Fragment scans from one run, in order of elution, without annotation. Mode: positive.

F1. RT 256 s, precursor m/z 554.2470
m/z (Th) = 113.097 129.103 143.087 171.116 172.036 218.003 269.080 359.272 402.346 418.334 457.330 473.076 475.338 476.344 477.336 510.491 534.226 536.203 536.240 552.217 554.241
Relative = 2.4 4.2 3.1 2.9 2.5 4.8 2.6 4.0 2.3 3.9 3.9 2.5 100.0 26.4 6.8 2.3 2.6 2.3 4.8 2.4 38.6

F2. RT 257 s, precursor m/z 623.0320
m/z (Th) = 125.992 287.948 289.943 290.928 291.939 329.957 331.953 333.949 351.960 353.954 373.965 393.971 395.966 413.975 415.972 455.987 457.983 475.994 477.989 478.988 540.005 541.008 558.016 559.017 623.032
Relative = 3.9 4.3 6.6 3.7 4.5 4.1 12.6 3.9 9.0 5.8 4.8 21.9 4.0 14.1 13.9 21.4 6.7 20.2 37.3 4.8 99.9 12.3 35.5 4.0 100.0

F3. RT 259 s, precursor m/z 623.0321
m/z (Th) = 125.992 287.948 289.944 290.927 291.938 329.958 331.954 333.951 351.959 353.957 393.971 395.966 413.977 415.971 455.988 457.985 475.993 477.989 478.990 540.006 541.009 558.017 559.017 623.032
Relative = 3.8 4.9 6.2 4.2 4.0 3.8 11.1 4.0 7.9 4.8 19.2 3.8 11.9 13.9 18.2 6.0 20.2 37.6 5.1 100.0 11.6 32.2 3.9 95.8

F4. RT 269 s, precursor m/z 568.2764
m/z (Th) = 142.073 148.005 181.062 220.103 299.116 369.221 379.269 415.308 419.219 425.252 426.251 437.153 437.206 443.260 444.266 445.254 473.243 502.227 504.268 505.268 510.267 517.198 542.219 550.258 551.270 552.267 553.190
Relative = 6.1 12.5 5.8 5.4 6.4 14.2 8.8 5.5 9.2 38.8 15.2 5.4 6.3 100.0 25.4 9.8 11.0 12.5 11.9 7.9 6.5 5.2 6.7 34.6 9.2 6.7 6.3

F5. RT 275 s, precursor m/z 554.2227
m/z (Th) = 500.162 502.171 503.164 504.176 516.186 517.204 518.201 519.204 520.199 534.209 535.214 536.211 537.214 538.207 552.222 554.226
Relative = 3.2 18.9 3.9 2.9 9.9 11.6 100.0 32.4 8.0 5.8 3.4 43.7 16.0 3.7 2.9 14.9

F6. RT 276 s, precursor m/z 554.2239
m/z (Th) = 114.065 147.123 158.065 159.078 164.985 179.043 185.090 222.084 248.190 334.210 356.065 425.157 441.168 457.331 475.348 500.156 501.168 502.172 503.166 516.195 517.192 518.203 519.204 520.210 521.209 534.201 535.201 536.211 537.215 538.212 552.201 554.224
Relative = 3.3 2.5 2.9 2.5 2.5 3.0 3.5 2.6 2.9 3.0 2.8 2.8 2.5 5.1 4.3 6.0 4.8 25.1 4.7 14.3 8.7 100.0 37.7 10.4 3.6 8.9 7.5 32.6 17.5 3.8 6.2 16.9

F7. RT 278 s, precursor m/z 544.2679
m/z (Th) = 105.073 184.076 185.133 213.166 242.003 293.226 295.172 353.254 395.484 464.279 465.289 491.307 502.224 503.228 516.187 517.212 518.199 519.206 520.233 521.236 524.256 526.253 527.270 535.214 536.214 537.239 538.254 539.253 540.250 541.249 542.241 544.268
Relative = 3.8 4.0 3.6 3.3 3.3 3.4 3.7 3.6 4.1 3.4 3.2 3.4 7.3 4.2 5.9 3.2 55.3 8.4 13.8 9.3 4.4 8.3 3.4 4.1 7.1 7.3 42.1 12.0 4.8 5.2 8.6 100.0

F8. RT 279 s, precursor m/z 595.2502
m/z (Th) = 464.273 516.208 517.209 518.202 519.206 520.202 535.218 536.212 537.220 538.207 554.223 555.222 556.225 572.238
Relative = 2.5 10.8 7.2 100.0 36.5 10.5 3.0 20.7 9.9 3.2 15.0 3.0 3.0 2.7

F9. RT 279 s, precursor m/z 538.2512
m/z (Th) = 148.006 184.079 187.038 201.162 223.067 243.181 248.023 253.192 254.206 321.252 339.267 464.275 473.330 486.261 487.262 500.191 502.185 502.229 503.230 504.233 504.281 505.283 512.175 516.201 518.208 519.209 520.241 521.244 522.235 536.210 538.252
Relative = 2.1 1.4 1.0 1.0 0.9 0.9 0.9 1.5 1.0 0.9 1.7 1.8 0.9 2.6 2.3 0.9 1.0 12.6 3.2 2.1 1.6 1.1 1.1 1.4 4.9 2.2 20.8 8.1 2.6 2.6 100.0

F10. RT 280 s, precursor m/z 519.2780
m/z (Th) = 126.021 147.118 148.004 149.132 161.130 201.164 203.141 208.067 211.148 215.180 229.158 229.196 231.170 274.108 302.142 321.257 328.159 339.269 340.270 342.174 354.179 361.249 379.258 397.270 398.278 464.282 465.286 466.283 467.286 482.290 486.265 487.265 502.227 503.231 504.275 505.275
Relative = 3.0 2.8 54.3 2.7 2.7 2.2 2.2 5.3 2.5 6.1 2.5 2.8 2.3 2.8 3.1 6.2 2.1 18.6 7.3 2.5 3.1 8.4 6.0 42.4 2.2 100.0 29.8 10.5 2.3 3.3 85.2 8.7 26.5 4.4 55.8 7.1

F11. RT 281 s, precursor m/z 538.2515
m/z (Th) = 110.064 148.006 152.070 159.112 226.136 227.143 234.022 303.148 413.251 464.286 486.205 486.262 502.227 503.230 504.228 516.199 518.197 519.207 520.240 521.245 523.258 535.160 536.206 538.252
Relative = 1.3 2.0 1.3 1.5 1.2 1.1 1.1 1.1 1.1 1.4 1.2 2.1 11.7 4.1 1.9 1.3 6.0 2.2 23.1 7.0 1.1 1.1 3.7 100.0

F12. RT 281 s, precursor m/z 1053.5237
m/z (Th) = 464.285 475.340 482.284 487.275 501.301 504.271 505.285 516.199 517.206 518.202 519.207 520.203 522.284 523.293 524.285 536.217 537.210 538.234 544.272 554.220 572.232 573.237 965.483 981.473 982.464 983.495 984.487 999.502 1000.481 1017.501 1019.507 1020.537 1035.497 1037.541 1038.534 1053.509
Relative = 25.2 4.5 3.5 4.9 4.3 9.9 4.7 5.1 8.1 100.0 35.4 14.3 29.5 4.9 6.7 22.8 13.9 4.8 14.1 7.7 8.4 3.5 7.0 18.8 8.5 5.0 5.0 6.3 6.0 3.5 6.5 4.0 6.9 10.3 4.8 18.5

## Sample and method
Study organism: Chordata
Mass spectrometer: maXis
Sample: method: C18 reverse phase, ESI positive, maXis Impact HD; animal group: mammal; extract: methanol (100%); material: feces (bile acid extract); health: no disease reported
Dataset: TEST Bile Acids
Keywords: Bile Acids
Repository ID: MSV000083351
